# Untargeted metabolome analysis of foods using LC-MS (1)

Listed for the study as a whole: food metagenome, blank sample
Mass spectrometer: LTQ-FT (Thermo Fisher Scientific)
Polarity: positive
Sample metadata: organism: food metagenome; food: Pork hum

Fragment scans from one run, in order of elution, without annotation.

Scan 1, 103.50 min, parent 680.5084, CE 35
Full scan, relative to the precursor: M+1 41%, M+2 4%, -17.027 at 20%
|#|M/Z|height|
|:---|:---|:---|
|1|293.0822|17|
|2|367.2396|51|
|3|423.2098|15|
|4|567.5787|13|
|5|609.6655|15|
|6|627.5029|100|
|7|631.4598|34|
|8|645.3481|39|
|9|648.7991|24|
|10|663.6534|14|

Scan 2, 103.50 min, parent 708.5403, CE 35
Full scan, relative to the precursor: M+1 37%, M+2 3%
|#|M/Z|height|
|:---|:---|:---|
|1|353.2288|8|
|2|505.3569|24|
|3|545.4138|89|
|4|546.4792|33|
|5|609.4095|13|
|6|627.4558|100|
|7|628.5101|41|
|8|645.4962|27|
|9|663.4223|11|
|10|691.3527|8|

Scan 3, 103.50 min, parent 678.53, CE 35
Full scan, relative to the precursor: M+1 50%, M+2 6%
|#|M/Z|height|
|:---|:---|:---|
|1|367.3753|13|
|2|423.3989|7|
|3|507.4168|6|
|4|593.4272|32|
|5|611.5526|100|
|6|629.0049|5|
|7|629.7342|19|
|8|643.5363|15|
|9|659.9367|7|
|10|660.7734|8|

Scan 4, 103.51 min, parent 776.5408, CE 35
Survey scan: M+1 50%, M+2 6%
|#|M/Z|height|
|:---|:---|:---|
|1|486.6938|14|
|2|506.4416|14|
|3|545.2801|54|
|4|546.5209|26|
|5|610.8132|20|
|6|627.5605|15|
|7|628.3911|49|
|8|719.9724|17|
|9|758.3771|26|
|10|759.4584|100|

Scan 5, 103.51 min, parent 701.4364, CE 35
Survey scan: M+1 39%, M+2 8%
|#|M/Z|height|
|:---|:---|:---|
|1|222.7449|49|
|2|334.7332|38|
|3|463.1126|42|
|4|531.7853|39|
|5|561.7690|38|
|6|597.2491|35|
|7|615.5768|56|
|8|629.3983|62|
|9|640.0653|33|
|10|652.1319|100|

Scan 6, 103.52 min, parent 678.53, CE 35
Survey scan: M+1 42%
|#|M/Z|height|
|:---|:---|:---|
|1|423.2236|9|
|2|537.2442|9|
|3|541.4675|9|
|4|542.1777|6|
|5|565.6021|6|
|6|593.4194|21|
|7|611.5735|100|
|8|629.6564|11|
|9|643.5036|19|
|10|660.4164|11|

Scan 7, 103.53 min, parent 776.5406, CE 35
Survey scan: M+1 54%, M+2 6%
|#|M/Z|height|
|:---|:---|:---|
|1|505.4612|21|
|2|545.3699|28|
|3|546.4481|45|
|4|627.4705|45|
|5|628.5245|62|
|6|630.3815|11|
|7|703.2697|17|
|8|719.6749|49|
|9|758.3918|53|
|10|759.4677|100|

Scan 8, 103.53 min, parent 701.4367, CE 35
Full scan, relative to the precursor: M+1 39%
|#|M/Z|height|
|:---|:---|:---|
|1|389.4415|26|
|2|407.3534|27|
|3|533.5307|26|
|4|601.5795|34|
|5|615.4744|29|
|6|627.5682|51|
|7|643.7463|26|
|8|665.4389|47|
|9|682.5101|39|
|10|683.4921|100|

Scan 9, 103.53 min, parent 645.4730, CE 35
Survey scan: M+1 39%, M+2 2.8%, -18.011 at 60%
|#|M/Z|height|
|:---|:---|:---|
|1|269.2227|4|
|2|351.1218|7|
|3|521.2420|3|
|4|529.5742|6|
|5|545.3394|16|
|6|571.5192|5|
|7|587.6387|15|
|8|595.9830|3|
|9|609.5186|15|
|10|627.5084|100|

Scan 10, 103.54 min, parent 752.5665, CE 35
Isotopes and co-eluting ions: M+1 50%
|#|M/Z|height|
|:---|:---|:---|
|1|333.2890|26|
|2|561.6262|33|
|3|563.6165|52|
|4|579.4064|56|
|5|587.6109|26|
|6|627.6329|32|
|7|685.6092|77|
|8|703.7010|100|
|9|721.4409|36|
|10|734.5825|45|

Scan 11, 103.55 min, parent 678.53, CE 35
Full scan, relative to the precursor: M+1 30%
|#|M/Z|height|
|:---|:---|:---|
|1|367.3366|11|
|2|593.5400|17|
|3|611.4851|100|
|4|628.5142|3|
|5|629.4962|13|
|6|642.7270|5|
|7|647.4114|4|
|8|659.8109|3|
|9|660.6125|11|
|10|661.6145|7|

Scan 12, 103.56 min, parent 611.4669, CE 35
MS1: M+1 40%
|#|M/Z|height|
|:---|:---|:---|
|1|355.0955|11|
|2|356.1083|18|
|3|501.4658|9|
|4|519.5176|39|
|5|523.4031|6|
|6|537.4482|28|
|7|555.3931|6|
|8|557.7138|8|
|9|575.4904|8|
|10|593.4936|100|

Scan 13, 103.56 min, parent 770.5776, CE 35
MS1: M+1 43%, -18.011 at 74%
|#|M/Z|height|
|:---|:---|:---|
|1|335.3784|100|
|2|351.2449|60|
|3|369.2911|22|
|4|587.1733|17|
|5|605.4135|19|
|6|621.4811|28|
|7|661.8267|18|
|8|703.7115|25|
|9|721.2552|43|
|10|752.8399|43|

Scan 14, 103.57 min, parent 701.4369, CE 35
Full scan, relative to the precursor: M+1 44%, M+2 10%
|#|M/Z|height|
|:---|:---|:---|
|1|601.4582|21|
|2|615.5290|100|
|3|626.3143|25|
|4|629.5051|21|
|5|633.4889|62|
|6|634.3649|21|
|7|645.6890|20|
|8|651.4970|29|
|9|665.5334|29|
|10|683.5585|81|

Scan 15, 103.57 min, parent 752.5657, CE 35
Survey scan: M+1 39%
|#|M/Z|height|
|:---|:---|:---|
|1|277.1914|25|
|2|333.2853|36|
|3|335.2090|45|
|4|591.4818|27|
|5|609.7191|23|
|6|627.5839|69|
|7|667.6031|30|
|8|685.5903|59|
|9|703.5883|100|
|10|734.4665|31|

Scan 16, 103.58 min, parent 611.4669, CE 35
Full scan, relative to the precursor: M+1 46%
|#|M/Z|height|
|:---|:---|:---|
|1|355.1437|10|
|2|356.1754|13|
|3|363.3937|7|
|4|473.2557|11|
|5|497.3192|7|
|6|501.6633|10|
|7|519.4819|27|
|8|523.4560|8|
|9|537.5427|18|
|10|593.5891|100|

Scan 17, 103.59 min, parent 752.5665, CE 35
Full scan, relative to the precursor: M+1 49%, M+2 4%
|#|M/Z|height|
|:---|:---|:---|
|1|253.3011|30|
|2|333.1391|30|
|3|335.4156|100|
|4|491.5906|51|
|5|503.4617|29|
|6|531.3986|28|
|7|685.2518|62|
|8|685.8560|47|
|9|703.7205|51|
|10|721.6141|50|

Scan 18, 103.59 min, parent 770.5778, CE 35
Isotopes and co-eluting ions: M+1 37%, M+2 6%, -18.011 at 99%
|#|M/Z|height|
|:---|:---|:---|
|1|257.1906|19|
|2|277.1963|24|
|3|335.1847|100|
|4|351.3032|59|
|5|353.2313|25|
|6|369.3242|29|
|7|384.2136|24|
|8|685.1785|21|
|9|703.2224|28|
|10|721.5923|19|

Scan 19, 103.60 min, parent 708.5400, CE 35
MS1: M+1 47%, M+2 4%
|#|M/Z|height|
|:---|:---|:---|
|1|545.3635|34|
|2|546.3992|74|
|3|547.5203|25|
|4|628.6287|92|
|5|629.5283|100|
|6|643.6102|56|
|7|646.3834|24|
|8|647.5366|37|
|9|661.0475|27|
|10|661.6676|36|

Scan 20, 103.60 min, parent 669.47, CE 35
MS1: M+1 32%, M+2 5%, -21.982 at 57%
|#|M/Z|height|
|:---|:---|:---|
|1|317.2690|40|
|2|373.3297|32|
|3|375.3043|26|
|4|417.4070|15|
|5|559.5988|29|
|6|594.1584|17|
|7|598.9507|28|
|8|599.5801|100|
|9|651.0932|40|
|10|651.7171|33|

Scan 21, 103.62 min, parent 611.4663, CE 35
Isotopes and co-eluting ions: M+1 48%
|#|M/Z|height|
|:---|:---|:---|
|1|355.0674|14|
|2|356.2158|9|
|3|421.3873|8|
|4|501.5452|10|
|5|519.6086|58|
|6|537.4865|28|
|7|557.5899|11|
|8|575.5753|14|
|9|593.1309|26|
|10|593.7357|100|

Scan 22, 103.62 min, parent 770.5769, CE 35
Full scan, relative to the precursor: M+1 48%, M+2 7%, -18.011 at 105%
|#|M/Z|height|
|:---|:---|:---|
|1|243.2254|23|
|2|335.3322|100|
|3|351.3200|18|
|4|369.2924|22|
|5|379.2609|15|
|6|603.5338|22|
|7|639.4810|16|
|8|689.6959|11|
|9|703.4846|14|
|10|721.3619|20|

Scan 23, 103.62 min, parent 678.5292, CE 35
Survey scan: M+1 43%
|#|M/Z|height|
|:---|:---|:---|
|1|367.3259|23|
|2|371.1047|4|
|3|423.3954|12|
|4|486.3633|4|
|5|507.3687|4|
|6|594.5229|8|
|7|611.5782|11|
|8|612.5930|100|
|9|643.5170|4|
|10|661.4842|25|

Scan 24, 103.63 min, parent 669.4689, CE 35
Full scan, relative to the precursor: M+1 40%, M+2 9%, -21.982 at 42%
|#|M/Z|height|
|:---|:---|:---|
|1|317.2972|15|
|2|319.3280|21|
|3|373.3102|54|
|4|375.2625|39|
|5|547.6543|8|
|6|571.6324|7|
|7|599.5210|100|
|8|600.5572|18|
|9|623.6217|8|
|10|651.4564|62|

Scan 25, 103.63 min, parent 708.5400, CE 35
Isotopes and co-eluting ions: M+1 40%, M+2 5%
|#|M/Z|height|
|:---|:---|:---|
|1|506.5157|22|
|2|545.9606|22|
|3|546.8010|41|
|4|611.6119|33|
|5|628.5631|44|
|6|629.5472|100|
|7|643.6370|54|
|8|646.5834|17|
|9|647.4497|33|
|10|661.4921|56|

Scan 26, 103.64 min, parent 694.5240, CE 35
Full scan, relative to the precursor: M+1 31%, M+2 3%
|#|M/Z|height|
|:---|:---|:---|
|1|505.4366|17|
|2|506.4219|22|
|3|545.5907|22|
|4|546.4575|57|
|5|547.3968|25|
|6|611.5250|32|
|7|628.4435|82|
|8|629.5062|100|
|9|646.4743|27|
|10|647.4782|38|

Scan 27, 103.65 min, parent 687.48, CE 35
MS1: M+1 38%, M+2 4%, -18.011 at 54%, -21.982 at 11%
|#|M/Z|height|
|:---|:---|:---|
|1|335.2896|100|
|2|336.3214|36|
|3|373.2556|41|
|4|374.4203|30|
|5|391.4135|98|
|6|393.3066|50|
|7|546.5959|42|
|8|586.4066|42|
|9|668.5797|36|
|10|669.6143|42|

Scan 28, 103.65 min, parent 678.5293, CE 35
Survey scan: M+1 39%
|#|M/Z|height|
|:---|:---|:---|
|1|367.3239|46|
|2|423.3529|27|
|3|484.5687|5|
|4|500.4525|5|
|5|576.4708|8|
|6|594.6269|25|
|7|611.5256|15|
|8|612.5700|100|
|9|630.5862|9|
|10|661.5472|22|

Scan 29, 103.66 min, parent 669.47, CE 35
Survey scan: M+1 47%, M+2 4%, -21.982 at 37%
|#|M/Z|height|
|:---|:---|:---|
|1|319.2392|13|
|2|375.4219|35|
|3|408.6593|10|
|4|444.3833|11|
|5|517.9692|11|
|6|559.5068|14|
|7|571.5473|21|
|8|599.4804|100|
|9|601.4385|12|
|10|651.6639|44|

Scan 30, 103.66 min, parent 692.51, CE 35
|#|M/Z|height|
|:---|:---|:---|
|1|335.3179|12|
|2|351.2941|13|
|3|353.3813|17|
|4|393.3370|15|
|5|593.5945|16|
|6|611.5406|73|
|7|625.5222|100|
|8|642.3964|10|
|9|643.4344|100|
|10|674.4810|10|

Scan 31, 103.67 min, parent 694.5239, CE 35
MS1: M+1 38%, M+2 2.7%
|#|M/Z|height|
|:---|:---|:---|
|1|351.2829|16|
|2|506.4942|17|
|3|531.5413|12|
|4|546.4853|38|
|5|547.4645|31|
|6|611.6315|32|
|7|628.5268|40|
|8|629.6031|100|
|9|646.4449|13|
|10|647.3713|43|

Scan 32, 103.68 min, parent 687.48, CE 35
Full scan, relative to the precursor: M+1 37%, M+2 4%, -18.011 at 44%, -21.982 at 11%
|#|M/Z|height|
|:---|:---|:---|
|1|335.3260|100|
|2|337.3326|49|
|3|351.2529|39|
|4|391.3418|68|
|5|392.2786|45|
|6|393.3849|48|
|7|407.1063|34|
|8|572.4998|35|
|9|586.6060|52|
|10|669.6019|63|

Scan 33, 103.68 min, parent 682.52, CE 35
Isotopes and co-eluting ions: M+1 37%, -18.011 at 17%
|#|M/Z|height|
|:---|:---|:---|
|1|213.1632|20|
|2|369.1336|45|
|3|371.3931|19|
|4|388.8981|35|
|5|491.4116|31|
|6|547.5200|22|
|7|611.7493|53|
|8|629.4549|100|
|9|647.1714|96|
|10|664.6341|46|

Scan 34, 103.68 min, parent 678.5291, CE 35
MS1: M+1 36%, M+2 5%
|#|M/Z|height|
|:---|:---|:---|
|1|348.9684|6|
|2|367.2410|32|
|3|423.2997|7|
|4|593.7215|8|
|5|594.6170|29|
|6|611.6307|44|
|7|612.6617|100|
|8|630.7403|8|
|9|648.3959|6|
|10|661.5909|12|

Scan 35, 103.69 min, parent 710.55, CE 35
|#|M/Z|height|
|:---|:---|:---|
|1|506.3948|19|
|2|529.3642|21|
|3|546.4297|46|
|4|547.4260|24|
|5|611.5071|27|
|6|628.4972|75|
|7|629.5377|100|
|8|643.4147|60|
|9|647.3506|27|
|10|661.2973|27|

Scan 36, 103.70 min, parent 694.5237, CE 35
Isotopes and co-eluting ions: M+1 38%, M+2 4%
|#|M/Z|height|
|:---|:---|:---|
|1|506.4223|11|
|2|531.4352|10|
|3|546.4922|27|
|4|547.4445|23|
|5|610.8468|10|
|6|611.6734|24|
|7|628.4281|28|
|8|629.4552|100|
|9|646.3869|9|
|10|647.5353|34|

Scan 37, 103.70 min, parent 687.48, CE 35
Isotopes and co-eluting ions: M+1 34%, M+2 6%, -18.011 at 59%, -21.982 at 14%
|#|M/Z|height|
|:---|:---|:---|
|1|334.1657|19|
|2|335.2322|68|
|3|337.3705|35|
|4|351.4161|37|
|5|391.3308|100|
|6|393.3432|26|
|7|407.2711|27|
|8|572.5731|17|
|9|668.6070|32|
|10|669.6904|29|

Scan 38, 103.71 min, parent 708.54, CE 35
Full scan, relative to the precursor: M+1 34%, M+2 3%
|#|M/Z|height|
|:---|:---|:---|
|1|351.2718|11|
|2|505.4832|41|
|3|545.4001|100|
|4|609.4030|15|
|5|627.4453|89|
|6|641.4943|8|
|7|645.4636|21|
|8|659.4590|14|
|9|663.5250|10|
|10|689.7874|13|

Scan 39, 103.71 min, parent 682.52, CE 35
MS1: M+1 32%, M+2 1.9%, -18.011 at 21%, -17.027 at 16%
|#|M/Z|height|
|:---|:---|:---|
|1|369.2728|81|
|2|370.2999|20|
|3|425.4009|61|
|4|491.4225|23|
|5|507.4224|20|
|6|615.0972|34|
|7|628.6024|21|
|8|629.4973|86|
|9|647.3452|100|
|10|664.6439|62|

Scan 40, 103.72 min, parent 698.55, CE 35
|#|M/Z|height|
|:---|:---|:---|
|1|491.5063|17|
|2|532.4587|21|
|3|548.4796|18|
|4|612.5552|54|
|5|613.5814|25|
|6|629.8944|21|
|7|630.5547|100|
|8|631.5935|72|
|9|648.2933|42|
|10|649.4845|47|

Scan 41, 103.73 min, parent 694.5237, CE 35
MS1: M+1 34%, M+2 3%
|#|M/Z|height|
|:---|:---|:---|
|1|351.3924|11|
|2|505.3746|37|
|3|506.4601|40|
|4|545.3659|88|
|5|546.4062|83|
|6|627.4552|87|
|7|628.5547|100|
|8|645.4843|44|
|9|646.4479|40|
|10|664.4592|12|

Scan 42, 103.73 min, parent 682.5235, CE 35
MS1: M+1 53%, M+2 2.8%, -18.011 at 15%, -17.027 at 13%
|#|M/Z|height|
|:---|:---|:---|
|1|369.3190|31|
|2|425.4509|43|
|3|595.5037|15|
|4|611.4689|43|
|5|615.6559|29|
|6|629.4993|100|
|7|633.1463|35|
|8|647.2946|42|
|9|664.6472|19|
|10|665.3124|29|

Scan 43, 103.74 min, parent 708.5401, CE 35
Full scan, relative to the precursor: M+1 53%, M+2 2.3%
|#|M/Z|height|
|:---|:---|:---|
|1|277.2655|10|
|2|425.2697|13|
|3|505.4547|60|
|4|545.4606|100|
|5|607.6362|10|
|6|609.5585|17|
|7|627.4971|100|
|8|645.4351|23|
|9|659.4995|9|
|10|663.4276|18|

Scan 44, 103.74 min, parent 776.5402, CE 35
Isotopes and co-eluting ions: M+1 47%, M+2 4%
|#|M/Z|height|
|:---|:---|:---|
|1|439.4281|13|
|2|474.5359|14|
|3|505.2945|31|
|4|545.5279|100|
|5|627.6015|64|
|6|647.4733|14|
|7|713.9844|14|
|8|758.0405|62|
|9|758.6485|31|
|10|759.7120|12|

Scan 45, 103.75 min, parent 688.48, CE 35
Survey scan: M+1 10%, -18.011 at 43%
|#|M/Z|height|
|:---|:---|:---|
|1|335.2802|100|
|2|336.2938|38|
|3|337.3543|73|
|4|351.2054|73|
|5|391.4249|81|
|6|393.3486|93|
|7|575.5181|39|
|8|621.3862|56|
|9|669.5264|66|
|10|670.5353|50|

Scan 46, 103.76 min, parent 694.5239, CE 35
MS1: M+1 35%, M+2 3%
|#|M/Z|height|
|:---|:---|:---|
|1|505.3782|41|
|2|506.3690|17|
|3|545.4083|100|
|4|546.4104|42|
|5|627.4705|94|
|6|628.5267|44|
|7|645.4881|34|
|8|646.4692|16|
|9|663.3918|14|
|10|664.4466|13|

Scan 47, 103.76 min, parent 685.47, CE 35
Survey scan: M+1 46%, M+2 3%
|#|M/Z|height|
|:---|:---|:---|
|1|317.3392|42|
|2|335.3187|42|
|3|373.2858|38|
|4|389.3866|19|
|5|391.2832|100|
|6|545.4315|62|
|7|571.5850|62|
|8|585.5712|68|
|9|599.5182|16|
|10|667.4918|42|

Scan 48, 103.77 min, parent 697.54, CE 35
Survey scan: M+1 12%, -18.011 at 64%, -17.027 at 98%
|#|M/Z|height|
|:---|:---|:---|
|1|353.4045|11|
|2|491.4183|11|
|3|531.4680|14|
|4|547.3163|23|
|5|611.4985|44|
|6|612.5715|13|
|7|629.5251|100|
|8|630.6101|33|
|9|647.3888|30|
|10|648.5245|12|

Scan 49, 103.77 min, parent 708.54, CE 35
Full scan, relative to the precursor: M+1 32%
|#|M/Z|height|
|:---|:---|:---|
|1|369.3704|16|
|2|505.4529|33|
|3|545.4169|100|
|4|609.5136|11|
|5|626.8532|13|
|6|627.5742|94|
|7|645.6027|26|
|8|659.3362|14|
|9|663.4349|20|
|10|690.5289|9|

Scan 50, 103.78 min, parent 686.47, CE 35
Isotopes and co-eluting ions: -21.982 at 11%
|#|M/Z|height|
|:---|:---|:---|
|1|317.3264|36|
|2|373.2554|54|
|3|390.8064|55|
|4|391.4345|96|
|5|545.5304|78|
|6|571.4405|47|
|7|572.5045|34|
|8|585.4531|100|
|9|586.5010|49|
|10|668.7209|35|

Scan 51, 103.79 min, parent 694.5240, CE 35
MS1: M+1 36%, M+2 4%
|#|M/Z|height|
|:---|:---|:---|
|1|351.3987|13|
|2|505.4189|37|
|3|506.4617|27|
|4|545.4125|91|
|5|546.3416|85|
|6|627.5350|83|
|7|628.5334|100|
|8|645.5667|32|
|9|646.5988|24|
|10|664.4506|18|

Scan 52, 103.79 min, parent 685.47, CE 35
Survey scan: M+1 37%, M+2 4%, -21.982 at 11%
|#|M/Z|height|
|:---|:---|:---|
|1|317.3551|33|
|2|335.2521|67|
|3|373.3372|33|
|4|389.3584|21|
|5|391.3491|100|
|6|545.4607|56|
|7|571.4495|51|
|8|585.4637|82|
|9|599.5739|21|
|10|667.6876|30|

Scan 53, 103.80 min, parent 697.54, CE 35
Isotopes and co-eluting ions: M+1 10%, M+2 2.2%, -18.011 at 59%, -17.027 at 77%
|#|M/Z|height|
|:---|:---|:---|
|1|491.6019|19|
|2|507.3457|19|
|3|547.4731|26|
|4|548.6109|20|
|5|611.4996|69|
|6|612.6383|37|
|7|629.5855|100|
|8|630.6348|69|
|9|647.5900|32|
|10|648.4881|21|

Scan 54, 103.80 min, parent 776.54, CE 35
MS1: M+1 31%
|#|M/Z|height|
|:---|:---|:---|
|1|237.2615|18|
|2|505.4436|66|
|3|521.3190|22|
|4|544.9794|20|
|5|545.5794|100|
|6|609.6564|20|
|7|627.4778|71|
|8|744.6620|41|
|9|758.4393|74|
|10|759.4500|24|

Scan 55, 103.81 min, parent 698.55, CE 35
|#|M/Z|height|
|:---|:---|:---|
|1|337.2657|21|
|2|491.4037|15|
|3|531.4683|22|
|4|548.2769|14|
|5|549.3183|17|
|6|612.5148|30|
|7|613.6255|46|
|8|630.5220|59|
|9|631.4951|100|
|10|649.4697|36|

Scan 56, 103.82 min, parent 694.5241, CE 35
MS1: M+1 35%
|#|M/Z|height|
|:---|:---|:---|
|1|351.1839|7|
|2|505.4052|34|
|3|545.4225|96|
|4|547.4341|5|
|5|609.6545|9|
|6|612.6452|5|
|7|627.4365|100|
|8|644.7090|6|
|9|645.5146|29|
|10|663.3892|17|

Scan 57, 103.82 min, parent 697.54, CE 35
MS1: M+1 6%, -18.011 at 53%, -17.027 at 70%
|#|M/Z|height|
|:---|:---|:---|
|1|353.3302|15|
|2|491.4279|16|
|3|531.4506|13|
|4|547.4457|28|
|5|611.5049|44|
|6|612.6066|30|
|7|629.4677|100|
|8|630.5632|71|
|9|647.4372|33|
|10|648.4327|30|

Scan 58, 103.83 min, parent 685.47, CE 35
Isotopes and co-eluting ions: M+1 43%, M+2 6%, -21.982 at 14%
|#|M/Z|height|
|:---|:---|:---|
|1|317.3301|37|
|2|333.3149|43|
|3|335.3323|61|
|4|373.2745|65|
|5|389.3143|37|
|6|391.2744|84|
|7|545.5523|59|
|8|571.4538|83|
|9|585.4474|100|
|10|667.5776|83|

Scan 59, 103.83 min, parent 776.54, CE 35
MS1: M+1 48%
|#|M/Z|height|
|:---|:---|:---|
|1|505.5004|47|
|2|545.4725|69|
|3|614.4714|18|
|4|627.4946|100|
|5|684.7010|7|
|6|709.3305|10|
|7|723.9738|10|
|8|732.6360|7|
|9|758.2558|36|
|10|758.8713|31|

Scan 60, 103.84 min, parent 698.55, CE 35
|#|M/Z|height|
|:---|:---|:---|
|1|337.3475|13|
|2|491.4131|31|
|3|492.4254|14|
|4|549.4928|19|
|5|612.5234|50|
|6|613.6144|44|
|7|630.4395|82|
|8|631.5571|100|
|9|648.5114|43|
|10|649.5367|29|
